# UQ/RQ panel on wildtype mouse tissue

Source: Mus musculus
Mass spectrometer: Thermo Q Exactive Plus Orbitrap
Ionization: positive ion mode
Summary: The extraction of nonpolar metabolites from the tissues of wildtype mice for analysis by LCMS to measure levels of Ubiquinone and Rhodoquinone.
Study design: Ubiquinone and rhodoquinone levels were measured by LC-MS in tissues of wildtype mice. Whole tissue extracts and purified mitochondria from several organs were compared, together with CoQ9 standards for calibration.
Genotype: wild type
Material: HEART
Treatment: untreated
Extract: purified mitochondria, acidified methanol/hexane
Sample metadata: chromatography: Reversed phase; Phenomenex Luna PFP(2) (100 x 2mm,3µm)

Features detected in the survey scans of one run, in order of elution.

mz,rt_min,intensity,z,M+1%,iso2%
798.585,3.94,2.4e4,-,-,-
822.594,3.94,2.3e4,-,-,-
866.665,3.94,2.3e4,-,-,-
786.899,3.94,2.2e4,-,-,-
915.761,3.94,2.2e4,-,-,-
976.764,3.94,2.2e4,1,57,-
828.657,3.94,2.0e4,-,-,-
885.746,3.94,2.0e4,-,-,-
950.762,3.94,1.9e4,-,-,-
872.698,3.94,1.8e4,-,-,-
842.658,3.95,8.0e4,-,-,-
625.519,3.95,4.5e4,1,63,-
884.757,3.95,3.9e4,-,-,-
940.775,3.95,2.5e4,1,67,-
882.602,3.95,2.4e4,-,-,-
898.744,3.95,2.1e4,-,-,-
871.701,3.95,1.9e4,-,-,-
831.688,3.95,1.8e4,-,-,-
774.602,3.96,7.4e4,-,-,-
768.558,3.96,7.3e4,-,-,-
606.552,3.96,5.8e4,-,-,-
604.537,3.96,5.7e4,-,-,-
846.620,3.96,5.0e4,1,56,34
885.550,3.96,2.8e4,-,-,-
878.516,3.96,2.0e4,-,-,-
818.589,3.97,7.3e4,-,-,-
692.523,3.97,3.5e4,-,-,-
802.664,3.97,1.9e4,-,-,-
902.570,3.98,4.2e4,-,-,-
928.585,3.98,3.2e4,1,53,-
820.614,3.98,2.6e4,-,-,-
858.502,3.98,2.6e4,-,-,-
704.517,3.98,1.9e4,-,-,-
834.244,3.98,1.8e4,-,-,-
762.486,4.00,7.1e4,-,-,-
763.498,4.00,6.1e4,-,-,-
764.515,4.00,3.6e4,-,-,-
718.544,4.00,3.4e4,1,56,-
746.582,4.01,6.0e4,-,-,-
776.562,4.01,4.5e4,-,-,-
